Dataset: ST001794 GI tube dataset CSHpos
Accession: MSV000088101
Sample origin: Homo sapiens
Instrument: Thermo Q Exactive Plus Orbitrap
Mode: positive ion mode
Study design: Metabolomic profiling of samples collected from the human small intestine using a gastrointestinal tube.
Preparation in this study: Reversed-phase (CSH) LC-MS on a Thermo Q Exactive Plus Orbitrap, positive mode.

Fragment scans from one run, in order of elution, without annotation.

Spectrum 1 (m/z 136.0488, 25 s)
80.049   11; 91.054   13; 108.045   8; 125.135   9;
126.056   8; 136.050   100

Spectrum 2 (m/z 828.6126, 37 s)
72.081   10; 245.191   5; 273.187   4; 290.213   5;
344.259   18; 361.286   64; 379.297   100

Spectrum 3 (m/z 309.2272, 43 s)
83.022   10; 249.195   10; 258.133   1; 309.227   100

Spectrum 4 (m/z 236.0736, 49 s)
104.071   44; 141.001   21; 171.121   8; 219.048   100

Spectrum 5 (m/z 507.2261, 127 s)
146.854   4; 198.989   29; 304.127   3; 347.991   4;
377.267   31; 387.184   74; 461.221   100

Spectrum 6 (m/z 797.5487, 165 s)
321.211   24; 339.222   100; 357.232   15; 395.248   29;
441.254   28

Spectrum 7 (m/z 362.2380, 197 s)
321.211   29; 339.222   100; 357.232   12

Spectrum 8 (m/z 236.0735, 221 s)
104.071   40; 141.001   22; 219.048   100; 236.072   7

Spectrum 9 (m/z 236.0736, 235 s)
104.071   48; 141.001   21; 171.121   7; 219.049   100;
236.072   5

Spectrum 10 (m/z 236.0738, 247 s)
82.946   4; 95.049   5; 98.026   4; 104.071   48;
141.001   27; 171.121   6; 219.048   100; 236.072   11

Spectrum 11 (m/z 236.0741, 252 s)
95.049   10; 104.071   43; 141.001   25; 219.048   100;
236.072   8

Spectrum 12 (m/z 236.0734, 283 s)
104.071   36; 133.104   5; 141.001   24; 158.126   5;
170.915   4; 171.121   5; 219.048   100; 236.072   23

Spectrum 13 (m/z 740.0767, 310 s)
71.072   4; 86.097   42; 146.982   39; 294.280   3;
516.518   4; 556.508   100; 557.512   36; 680.501   95;
681.505   40

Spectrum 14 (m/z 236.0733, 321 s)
104.071   39; 133.103   6; 141.001   22; 171.121   5;
219.048   100; 236.072   17

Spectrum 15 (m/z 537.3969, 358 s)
254.248   10; 281.296   20; 282.280   71; 299.306   20;
310.312   7; 537.396   100

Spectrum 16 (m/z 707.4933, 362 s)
193.167   4; 383.142   19; 439.205   44; 440.204   9;
495.265   71; 496.270   35; 551.332   38; 552.330   23;
607.391   26; 608.391   20; 639.497   100; 663.453   36;
664.456   35; 707.490   16

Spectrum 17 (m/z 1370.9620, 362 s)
383.142   9; 439.205   36; 495.267   100; 551.330   61;
607.393   53; 663.456   99; 708.513   17

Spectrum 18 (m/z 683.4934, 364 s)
384.143   7; 385.149   13; 386.150   5; 440.207   18;
441.211   32; 442.213   27; 496.274   26; 497.274   72;
498.276   60; 552.332   3; 553.337   35; 554.340   54;
609.402   21; 610.403   86; 666.466   100

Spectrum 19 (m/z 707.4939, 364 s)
230.790   4; 383.142   17; 384.146   9; 439.204   48;
440.209   30; 495.267   100; 496.270   79; 551.327   42;
552.332   37; 607.396   38; 608.398   51; 639.497   98;
663.457   36; 664.459   55; 707.490   19

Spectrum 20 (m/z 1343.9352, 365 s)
383.142   12; 384.145   5; 439.205   45; 440.208   21;
495.267   100; 496.271   54; 551.330   49; 552.334   33;
607.393   40; 608.396   32; 663.456   60; 664.460   61

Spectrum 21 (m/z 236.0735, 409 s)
95.050   5; 104.071   37; 141.001   16; 201.053   7;
207.983   5; 217.187   4; 219.049   100; 236.073   20

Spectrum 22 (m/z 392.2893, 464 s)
71.086   13; 72.089   3; 149.024   100; 150.027   49;
167.035   14; 168.038   7

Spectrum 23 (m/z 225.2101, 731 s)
88.112   16; 100.112   7; 102.128   100

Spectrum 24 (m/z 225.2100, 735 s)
88.112   17; 100.112   6; 102.128   100

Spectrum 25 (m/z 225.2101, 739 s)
88.112   17; 100.112   5; 102.128   100

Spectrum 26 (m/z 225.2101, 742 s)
88.112   16; 100.112   5; 102.128   100

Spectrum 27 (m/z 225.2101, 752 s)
88.112   18; 100.112   6; 102.128   100

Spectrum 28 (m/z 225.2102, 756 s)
88.112   18; 100.112   5; 102.128   100

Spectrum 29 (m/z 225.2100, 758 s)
88.112   16; 100.113   4; 102.128   100

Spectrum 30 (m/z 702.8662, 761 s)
90.977   37; 158.965   42; 226.952   100; 294.940   8;
362.928   29; 430.915   13

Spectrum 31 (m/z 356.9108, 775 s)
90.977   100; 220.935   89; 287.781   4; 288.924   49
